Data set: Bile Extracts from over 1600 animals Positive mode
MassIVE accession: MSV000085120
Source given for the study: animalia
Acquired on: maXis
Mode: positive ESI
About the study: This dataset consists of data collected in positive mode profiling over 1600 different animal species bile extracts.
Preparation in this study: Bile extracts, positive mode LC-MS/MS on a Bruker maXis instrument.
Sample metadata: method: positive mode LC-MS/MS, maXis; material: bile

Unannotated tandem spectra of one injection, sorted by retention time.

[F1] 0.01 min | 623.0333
540.007 = 100
623.032 = 91
477.990 = 41
558.016 = 33
475.993 = 23
393.971 = 22
455.986 = 22
415.973 = 13
413.978 = 13
541.008 = 12
331.950 = 11
351.959 = 9
289.943 = 8
353.956 = 6
457.984 = 6
395.966 = 5
478.988 = 5
287.948 = 5

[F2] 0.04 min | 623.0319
540.006 = 100
623.032 = 96
477.988 = 42
558.016 = 35
475.995 = 24
393.971 = 23
455.988 = 21
413.976 = 17
415.971 = 14
331.952 = 12
541.006 = 11
351.960 = 9
289.943 = 8
291.941 = 7
457.981 = 6
269.935 = 6
353.955 = 6
287.947 = 5

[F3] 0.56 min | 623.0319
540.007 = 100
623.032 = 91
477.989 = 42
558.016 = 34
393.969 = 26
475.993 = 26
455.989 = 22
413.977 = 16
331.954 = 16
415.972 = 15
351.958 = 10
541.012 = 10
289.945 = 8
457.983 = 7
353.956 = 6
373.963 = 5
291.935 = 5
125.992 = 5

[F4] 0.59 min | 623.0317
540.008 = 100
623.032 = 98
477.988 = 42
558.018 = 37
393.971 = 27
475.993 = 24
455.987 = 21
413.978 = 16
415.971 = 14
331.955 = 12
541.010 = 12
351.960 = 9
289.942 = 7
457.979 = 7
291.938 = 6
329.955 = 6
125.990 = 6
269.936 = 5

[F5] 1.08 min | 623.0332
540.006 = 100
623.032 = 87
477.991 = 38
558.016 = 31
475.995 = 22
393.970 = 21
455.988 = 19
413.978 = 15
415.974 = 15
331.953 = 12
541.010 = 10
351.958 = 9
289.943 = 7
457.984 = 7
269.936 = 5
353.957 = 5
478.978 = 5
329.957 = 4

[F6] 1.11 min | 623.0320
540.006 = 100
623.034 = 91
477.991 = 40
558.017 = 35
475.992 = 25
393.969 = 23
455.987 = 20
415.973 = 15
413.978 = 15
331.955 = 12
541.011 = 12
351.959 = 9
289.944 = 8
457.980 = 7
287.946 = 6
373.968 = 6
290.925 = 6
478.987 = 5

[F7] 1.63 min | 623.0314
540.006 = 100
623.031 = 94
477.989 = 44
558.017 = 32
393.970 = 26
475.994 = 24
455.987 = 22
415.970 = 16
413.978 = 16
331.954 = 14
541.006 = 12
351.961 = 10
289.943 = 8
457.982 = 7
478.991 = 7
333.949 = 6
290.926 = 5
353.957 = 5

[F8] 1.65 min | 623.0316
540.006 = 100
623.031 = 90
477.989 = 44
558.015 = 35
393.970 = 25
455.985 = 23
475.993 = 21
413.976 = 17
331.953 = 14
415.974 = 14
541.008 = 11
351.958 = 10
289.942 = 8
457.983 = 7
287.947 = 6
290.926 = 6
395.964 = 6
353.958 = 6

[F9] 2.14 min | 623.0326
540.006 = 100
623.031 = 90
477.989 = 38
558.017 = 36
475.993 = 25
393.970 = 23
455.986 = 22
413.978 = 17
415.972 = 13
331.952 = 13
541.007 = 13
351.959 = 8
289.943 = 8
457.983 = 7
287.947 = 6
290.929 = 6
353.953 = 5
478.982 = 5

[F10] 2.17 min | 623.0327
623.031 = 100
540.007 = 99
477.989 = 43
558.019 = 38
475.994 = 28
393.969 = 25
455.988 = 23
415.973 = 16
413.976 = 15
331.949 = 12
541.011 = 12
351.959 = 10
289.943 = 8
457.985 = 7
290.925 = 6
287.947 = 5
478.988 = 5
395.967 = 5

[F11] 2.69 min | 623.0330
623.031 = 100
540.007 = 97
477.989 = 43
558.018 = 34
393.970 = 25
475.993 = 24
455.988 = 22
413.976 = 15
415.974 = 14
541.009 = 12
331.953 = 12
351.959 = 10
289.944 = 7
457.983 = 6
329.955 = 5
353.956 = 5
333.950 = 4
478.976 = 4

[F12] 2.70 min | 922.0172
922.014 = 100
301.074 = 12
789.995 = 3
302.075 = 2
677.975 = 2
301.135 = 2
622.004 = 1
300.996 = 1
600.746 = 1
453.951 = 1
789.873 = 1
320.095 = 1
446.096 = 1
225.100 = 1
209.124 = 1

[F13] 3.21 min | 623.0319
540.005 = 100
623.032 = 90
477.988 = 40
558.017 = 37
393.969 = 23
475.991 = 23
455.985 = 23
413.976 = 16
415.971 = 13
541.007 = 13
331.952 = 12
351.958 = 10
457.984 = 9
289.943 = 8
353.955 = 7
269.938 = 6
478.989 = 6
559.021 = 6

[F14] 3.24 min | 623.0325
540.006 = 100
623.032 = 91
477.990 = 41
558.018 = 37
393.970 = 25
455.988 = 23
475.992 = 23
413.978 = 17
415.973 = 13
331.954 = 13
541.010 = 11
351.958 = 8
289.944 = 7
353.956 = 6
291.937 = 5
457.982 = 5
290.926 = 5
287.948 = 5

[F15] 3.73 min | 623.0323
540.006 = 100
623.031 = 100
558.017 = 40
477.987 = 39
475.994 = 29
393.970 = 26
455.989 = 23
413.977 = 19
415.972 = 16
331.955 = 14
541.005 = 13
351.958 = 9
457.984 = 9
333.949 = 7
289.940 = 7
478.990 = 6
329.956 = 6
395.963 = 6

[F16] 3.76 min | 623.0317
540.006 = 100
623.033 = 87
477.988 = 37
558.017 = 34
393.971 = 28
475.992 = 24
455.987 = 18
413.977 = 17
331.952 = 15
415.972 = 15
541.006 = 13
351.962 = 9
289.944 = 8
457.986 = 7
329.955 = 6
373.962 = 5
559.019 = 5
291.936 = 5

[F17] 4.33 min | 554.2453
554.245 = 100
536.239 = 14
537.233 = 4
518.229 = 4
500.216 = 4
148.004 = 3
538.241 = 2
484.254 = 2
519.235 = 1
502.254 = 1
500.172 = 1
503.260 = 1
520.237 = 1
395.264 = 1
501.223 = 1
413.275 = 1
522.223 = 1
552.228 = 1

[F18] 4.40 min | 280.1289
219.174 = 100
220.177 = 25
219.125 = 15
117.066 = 12
203.134 = 8
149.026 = 7
199.991 = 7
219.100 = 6
272.979 = 5
171.996 = 5
221.987 = 5
199.011 = 5
219.059 = 5
159.118 = 4
225.153 = 4
243.127 = 4
163.097 = 4
203.089 = 4

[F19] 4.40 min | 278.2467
219.173 = 100
203.146 = 24
220.179 = 14
195.111 = 8
197.129 = 8
149.020 = 7
202.113 = 7
264.028 = 6
253.991 = 6
233.135 = 6
169.108 = 6
272.979 = 6
218.114 = 5
255.997 = 5
171.118 = 5
133.106 = 5
212.923 = 5
133.089 = 5

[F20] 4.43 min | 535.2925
148.004 = 100
484.251 = 45
413.266 = 29
502.258 = 28
462.264 = 24
462.237 = 20
337.251 = 15
147.117 = 12
227.147 = 11
395.244 = 9
359.249 = 8
463.272 = 8
520.267 = 7
521.265 = 7
213.170 = 7
257.216 = 7
337.194 = 7
203.124 = 6

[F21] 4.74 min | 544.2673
544.268 = 100
526.255 = 9
542.235 = 4
538.250 = 3
425.010 = 3
227.176 = 3
258.917 = 3
541.270 = 3
315.131 = 3
488.306 = 3
281.091 = 3
418.945 = 3
426.177 = 3

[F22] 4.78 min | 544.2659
544.263 = 100
461.310 = 12
462.331 = 8
526.264 = 6
542.244 = 6
444.289 = 6
137.044 = 5
219.183 = 5
480.465 = 5
185.142 = 5

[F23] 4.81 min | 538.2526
538.250 = 100
520.249 = 25
253.192 = 11
502.243 = 9
521.217 = 9
148.001 = 9
520.182 = 7
461.294 = 6
522.246 = 6
480.462 = 5
163.151 = 5

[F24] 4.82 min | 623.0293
540.006 = 100
623.032 = 95
477.989 = 41
558.015 = 34
393.969 = 23
475.997 = 23
413.976 = 17
455.987 = 15
415.971 = 14
331.951 = 14
541.009 = 11
289.944 = 8
373.964 = 7
351.957 = 6
457.984 = 6
269.938 = 5
478.991 = 5
353.959 = 5

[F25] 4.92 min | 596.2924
596.292 = 100
578.273 = 17
579.291 = 7
518.202 = 5
579.241 = 4
580.275 = 4
578.219 = 3
581.279 = 2
147.997 = 2
526.292 = 2
558.026 = 2
544.332 = 2
594.309 = 2
542.266 = 2
339.218 = 2
578.162 = 2
584.691 = 2
448.655 = 2

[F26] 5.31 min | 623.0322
623.034 = 100
540.006 = 100
477.989 = 43
558.018 = 38
475.989 = 24
393.971 = 24
455.988 = 21
413.976 = 17
415.973 = 17
331.954 = 15
541.010 = 13
351.961 = 11
289.943 = 9
457.984 = 7
333.951 = 7
395.966 = 7
287.946 = 6
329.959 = 6

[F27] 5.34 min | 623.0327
540.006 = 100
623.031 = 84
477.989 = 42
558.016 = 35
455.990 = 24
475.994 = 24
393.970 = 21
413.974 = 16
415.975 = 13
541.005 = 11
331.953 = 11
351.960 = 10
289.942 = 8
290.924 = 7
457.983 = 6
478.983 = 6
269.936 = 5
125.991 = 5

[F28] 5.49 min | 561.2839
142.938 = 100
561.284 = 98
441.328 = 16
144.931 = 11
160.944 = 6
148.005 = 6
231.177 = 5
365.311 = 5
175.094 = 5
383.322 = 4
199.104 = 4

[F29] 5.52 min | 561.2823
142.937 = 100
561.287 = 40
441.336 = 17
365.323 = 10
144.929 = 6
255.215 = 5
460.339 = 5
398.229 = 4
434.936 = 4
384.976 = 4
256.977 = 4

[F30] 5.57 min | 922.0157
922.017 = 100
545.796 = 4
164.924 = 3
302.132 = 3
565.977 = 3
555.199 = 3
470.174 = 2
241.056 = 2
223.092 = 2
888.519 = 2

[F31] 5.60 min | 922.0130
922.014 = 100
677.978 = 4
790.019 = 3
301.141 = 3
265.974 = 3
495.210 = 2
544.846 = 2

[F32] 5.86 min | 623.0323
540.006 = 100
623.032 = 93
477.991 = 44
558.018 = 41
475.992 = 29
393.970 = 23
455.989 = 18
541.011 = 16
413.975 = 15
415.972 = 15
331.951 = 14
351.957 = 12
289.942 = 11
539.913 = 10
478.983 = 7
457.988 = 7
373.961 = 7
290.927 = 7

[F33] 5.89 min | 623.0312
540.006 = 100
623.034 = 92
477.988 = 47
558.018 = 33
475.994 = 25
393.969 = 23
455.987 = 17
415.974 = 17
413.977 = 17
331.952 = 16
541.005 = 14
289.946 = 14
351.962 = 9
457.975 = 8
353.956 = 7
291.940 = 7
290.929 = 7
373.968 = 7

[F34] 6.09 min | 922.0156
922.014 = 100
301.115 = 4
216.923 = 4
184.074 = 4
226.939 = 3
789.966 = 3
159.065 = 3
302.135 = 3
135.003 = 3
307.115 = 3
475.189 = 2
301.202 = 2

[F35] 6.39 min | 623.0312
540.005 = 100
623.033 = 90
477.990 = 40
558.020 = 36
475.990 = 30
455.985 = 21
393.967 = 19
413.972 = 16
415.971 = 15
351.954 = 14
331.958 = 12
541.001 = 9
478.996 = 7
373.961 = 6
269.930 = 6
290.929 = 6
289.948 = 6
311.948 = 5

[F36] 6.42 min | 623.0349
623.033 = 100
540.005 = 99
477.991 = 42
558.017 = 28
475.993 = 23
393.967 = 20
413.977 = 18
455.987 = 16
331.954 = 13
415.972 = 13
541.008 = 12
351.960 = 12
289.947 = 10
457.977 = 9
333.950 = 8
559.021 = 7
290.924 = 7
311.947 = 6

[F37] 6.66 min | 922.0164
922.010 = 100
301.136 = 34
301.093 = 8
644.013 = 6
302.125 = 5
678.000 = 4
371.148 = 3
484.044 = 3

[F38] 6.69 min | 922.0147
922.001 = 100
301.138 = 67
302.150 = 17
643.977 = 10
216.928 = 7
206.901 = 7
301.073 = 6
775.194 = 5
315.184 = 5
704.931 = 5
303.241 = 4
319.156 = 4
286.869 = 4

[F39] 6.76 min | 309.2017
309.198 = 100
221.143 = 11
111.115 = 8
218.877 = 6
251.093 = 6
140.916 = 6
234.069 = 5
236.884 = 5
222.155 = 5

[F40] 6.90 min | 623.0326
540.008 = 100
623.032 = 97
477.990 = 47
558.017 = 37
393.966 = 31
475.992 = 21
455.985 = 20
541.013 = 17
413.979 = 16
415.973 = 15
351.957 = 13
331.949 = 13
289.945 = 9
269.932 = 8
287.948 = 7
125.992 = 7
373.968 = 7
290.925 = 7

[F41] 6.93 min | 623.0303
540.004 = 100
623.033 = 97
477.990 = 42
558.019 = 32
475.991 = 28
393.970 = 20
413.971 = 16
455.983 = 16
415.971 = 14
331.956 = 13
541.013 = 12
457.983 = 8
289.945 = 7
373.965 = 7
351.965 = 7
478.983 = 7
559.000 = 6
287.940 = 6

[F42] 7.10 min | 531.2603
531.259 = 100
375.168 = 14
319.115 = 8
95.079 = 4
376.138 = 4
341.176 = 3

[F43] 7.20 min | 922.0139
922.023 = 100
301.143 = 23
299.178 = 6
184.079 = 6
146.978 = 5
302.138 = 5
543.501 = 5
829.532 = 5
644.025 = 5
416.857 = 5
188.036 = 4
536.154 = 4
743.445 = 4
147.061 = 4
301.092 = 4
226.953 = 4

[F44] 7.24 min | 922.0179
922.012 = 100
301.143 = 16
184.072 = 7
459.172 = 6
216.922 = 6
349.200 = 6
158.961 = 6
200.952 = 6
257.973 = 5
146.954 = 5
302.141 = 5
218.917 = 5
425.054 = 5
374.805 = 5
337.263 = 5
476.168 = 5
592.696 = 5
146.974 = 5

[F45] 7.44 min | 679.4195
679.416 = 100
184.077 = 3
184.055 = 2
677.392 = 2
216.921 = 2
200.961 = 2
677.437 = 2
301.172 = 2
219.169 = 1
294.913 = 1
291.924 = 1
226.949 = 1
379.246 = 1
288.917 = 1

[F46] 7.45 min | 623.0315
623.034 = 100
540.005 = 95
477.989 = 33
558.021 = 31
475.992 = 19
393.972 = 19
415.973 = 15
455.983 = 13
413.981 = 13
331.955 = 13
351.956 = 10
541.011 = 10
289.943 = 10
457.987 = 9
395.970 = 7
125.991 = 6
333.951 = 5
290.928 = 5

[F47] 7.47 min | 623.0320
540.007 = 100
623.031 = 98
477.987 = 53
558.012 = 32
393.971 = 28
475.989 = 24
455.991 = 20
331.952 = 19
415.964 = 16
413.981 = 15
541.008 = 14
457.987 = 9
351.960 = 8
290.927 = 7
287.947 = 7
352.946 = 7
125.991 = 7
478.989 = 7

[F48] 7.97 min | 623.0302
540.007 = 100
623.034 = 77
477.988 = 38
558.019 = 31
393.971 = 25
475.984 = 23
413.973 = 20
455.987 = 18
415.973 = 16
331.951 = 14
333.949 = 9
478.986 = 9
540.992 = 9
457.984 = 9
289.926 = 9
351.959 = 7
395.958 = 7
353.954 = 6

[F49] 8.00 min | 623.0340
540.007 = 100
623.033 = 99
477.986 = 40
475.994 = 31
558.021 = 30
393.969 = 29
455.989 = 21
415.970 = 20
331.953 = 18
413.973 = 14
351.961 = 11
311.945 = 10
541.013 = 10
289.939 = 10
478.985 = 9
457.979 = 9
411.978 = 9
248.978 = 8

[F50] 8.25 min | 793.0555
184.071 = 100
146.981 = 13
185.075 = 10
780.561 = 8
754.531 = 7
651.546 = 5
186.081 = 5
721.471 = 5
745.473 = 5
790.599 = 5
226.950 = 4
722.497 = 4
782.554 = 4
622.473 = 4
647.476 = 4
771.497 = 4
781.579 = 4
216.925 = 4

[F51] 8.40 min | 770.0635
184.072 = 100
146.979 = 21
597.481 = 17
754.546 = 14
721.477 = 13
627.523 = 11
755.533 = 9
758.572 = 8
754.479 = 7
185.072 = 7
625.521 = 6
695.470 = 6
339.288 = 5
598.493 = 5
628.504 = 5
226.947 = 5
722.458 = 5
696.473 = 5

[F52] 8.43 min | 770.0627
184.072 = 100
754.535 = 11
627.541 = 10
146.981 = 10
758.568 = 10
597.496 = 9
695.469 = 9
625.517 = 8
721.478 = 7
759.571 = 7
598.493 = 6
226.956 = 6
628.536 = 6
626.514 = 5
185.076 = 4
571.462 = 4
755.532 = 4
339.283 = 4

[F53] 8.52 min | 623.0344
540.004 = 100
623.034 = 80
558.015 = 39
477.986 = 35
393.974 = 31
475.989 = 25
415.975 = 20
455.980 = 18
331.953 = 18
413.975 = 16
541.009 = 14
351.957 = 11
289.947 = 11
226.956 = 8
125.993 = 8
395.969 = 7
352.953 = 7
269.939 = 7

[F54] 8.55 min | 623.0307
623.030 = 100
540.005 = 93
477.986 = 46
558.016 = 38
475.982 = 26
393.967 = 26
455.986 = 20
415.973 = 19
541.015 = 18
351.947 = 12
331.953 = 12
226.954 = 12
539.906 = 11
289.939 = 10
478.988 = 9
413.986 = 8
247.925 = 8
287.947 = 7

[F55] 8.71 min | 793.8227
397.413 = 100
184.073 = 64
398.417 = 24
164.009 = 13
186.220 = 12
146.983 = 11
649.512 = 9
120.967 = 8
650.521 = 6
790.539 = 5
399.411 = 5
627.533 = 5
791.526 = 4
747.512 = 4
790.491 = 3
748.469 = 3
628.535 = 3
651.542 = 3

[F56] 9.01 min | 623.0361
623.034 = 100
540.012 = 65
477.987 = 26
216.919 = 21
558.017 = 21
475.995 = 20
393.972 = 19
226.950 = 17
455.989 = 14
541.005 = 13
158.963 = 13
331.947 = 12
413.980 = 10
415.979 = 10
290.924 = 8
329.959 = 7
351.960 = 7
477.923 = 7

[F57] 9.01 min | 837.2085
837.205 = 100
184.075 = 63
226.951 = 48
146.982 = 28
597.489 = 27
780.552 = 27
216.917 = 23
721.473 = 19
781.553 = 17
239.091 = 15
430.876 = 13
598.472 = 13
355.065 = 9
206.897 = 9
241.098 = 9
200.948 = 9
597.413 = 8
240.098 = 8

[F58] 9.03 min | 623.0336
540.008 = 100
623.036 = 94
477.988 = 57
558.018 = 47
226.951 = 43
216.922 = 37
476.003 = 37
393.972 = 34
557.983 = 28
158.967 = 20
455.996 = 20
413.978 = 19
541.006 = 19
287.948 = 15
311.947 = 14
329.958 = 14
395.961 = 13
331.951 = 13

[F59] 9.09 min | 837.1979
837.195 = 100
226.955 = 24
355.068 = 24
299.062 = 23
216.925 = 22
146.983 = 19
218.920 = 16
780.558 = 15
239.102 = 15
301.060 = 13
184.072 = 13
359.027 = 9
357.071 = 9
200.945 = 8
240.091 = 8
356.064 = 7
597.475 = 7
225.038 = 6

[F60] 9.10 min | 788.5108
184.074 = 100
226.952 = 15
788.512 = 14
158.965 = 11
185.076 = 10
167.982 = 5
164.010 = 5
506.261 = 5
200.953 = 4
216.919 = 4
649.516 = 4
186.073 = 4
747.493 = 4
327.226 = 4
447.421 = 3
448.432 = 3
146.987 = 3
185.989 = 3

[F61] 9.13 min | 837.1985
837.192 = 100
239.094 = 21
226.949 = 20
184.073 = 17
299.057 = 13
216.921 = 12
357.072 = 11
301.052 = 11
355.058 = 11
780.556 = 10
356.055 = 9
146.979 = 9
200.954 = 8
300.066 = 7
721.487 = 7
360.008 = 6
362.922 = 6
225.040 = 6

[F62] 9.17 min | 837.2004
837.196 = 100
299.055 = 16
239.093 = 12
226.954 = 11
184.071 = 10
355.064 = 9
780.553 = 9
225.036 = 8
167.049 = 8
357.054 = 8
597.492 = 7
301.049 = 7
158.956 = 7
146.981 = 6
356.075 = 6
360.025 = 5
216.921 = 5
300.053 = 5

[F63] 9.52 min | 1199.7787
1199.781 = 100
1197.774 = 10
1197.730 = 9
1197.654 = 4
216.920 = 3
226.948 = 3
762.522 = 2

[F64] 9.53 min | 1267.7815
1199.784 = 100
1200.781 = 78
1201.791 = 41
1200.630 = 19
1201.692 = 15
1202.804 = 14
1203.791 = 7
1199.384 = 7
313.100 = 6
1203.671 = 6
1200.550 = 6

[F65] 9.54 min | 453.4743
453.473 = 100
214.252 = 49
186.219 = 26
242.281 = 20
215.259 = 13
187.226 = 5
243.285 = 3
257.258 = 2
214.197 = 2
242.234 = 2
186.173 = 1

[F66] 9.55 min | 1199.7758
1199.777 = 100
141.176 = 6
1197.762 = 3
226.950 = 3
588.806 = 3
807.575 = 2
656.813 = 2
532.302 = 2

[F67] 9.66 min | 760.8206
184.071 = 100
226.952 = 91
216.922 = 52
218.917 = 24
185.077 = 12
158.962 = 12
294.944 = 10
352.891 = 10
420.878 = 7
284.910 = 7
354.895 = 6
362.924 = 6
227.961 = 5
176.070 = 5
266.853 = 5
208.889 = 4
186.079 = 4
206.897 = 4

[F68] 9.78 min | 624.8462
622.031 = 100
226.951 = 37
216.922 = 34
540.002 = 25
158.965 = 21
623.020 = 19
477.988 = 11
218.919 = 11
621.932 = 8
226.907 = 5
558.014 = 5
455.980 = 5
216.890 = 5
415.981 = 4
135.007 = 3
217.079 = 3
541.006 = 3
362.922 = 3

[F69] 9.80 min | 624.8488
622.025 = 100
226.947 = 42
216.923 = 29
623.036 = 24
158.963 = 21
540.009 = 16
218.921 = 9
216.890 = 7
477.993 = 7
558.008 = 6
541.004 = 5
559.517 = 5
393.968 = 5
557.979 = 4
558.050 = 4
352.901 = 4
455.824 = 4
291.939 = 4

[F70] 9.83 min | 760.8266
226.952 = 100
216.923 = 62
184.075 = 52
158.966 = 20
294.938 = 16
284.907 = 12
362.925 = 12
218.919 = 10
352.897 = 9
420.882 = 8
352.869 = 6
430.906 = 5
559.493 = 5
172.984 = 5
354.883 = 5
559.520 = 4
227.954 = 4
353.923 = 4

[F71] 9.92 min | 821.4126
685.438 = 100
216.922 = 69
226.953 = 55
686.416 = 24
687.438 = 18
685.348 = 16
218.912 = 14
352.872 = 11
420.880 = 9
414.849 = 8
158.973 = 8
158.096 = 8
284.917 = 7
227.958 = 7
344.861 = 7
354.872 = 7
157.074 = 7
206.877 = 7

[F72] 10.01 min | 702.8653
226.950 = 100
158.961 = 29
362.919 = 14
294.938 = 11
227.950 = 9
216.915 = 6
159.971 = 5
354.899 = 4
430.906 = 4
132.984 = 3
200.954 = 3
700.591 = 3
296.862 = 3
366.942 = 3
393.287 = 2
328.981 = 2
636.441 = 2

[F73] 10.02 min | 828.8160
226.949 = 100
216.923 = 57
420.884 = 43
352.894 = 41
218.917 = 21
294.937 = 19
362.927 = 18
158.962 = 13
200.955 = 11
284.915 = 10
297.000 = 9
647.507 = 9
146.985 = 9
488.858 = 9
219.929 = 7
430.912 = 7
422.875 = 7
649.502 = 7

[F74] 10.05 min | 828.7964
226.950 = 100
216.922 = 60
420.884 = 24
354.897 = 16
294.936 = 16
362.925 = 15
352.878 = 12
200.958 = 10
158.968 = 10
354.836 = 6
488.877 = 6
208.892 = 5
268.955 = 5
218.911 = 5
284.906 = 5
217.128 = 5
566.883 = 5
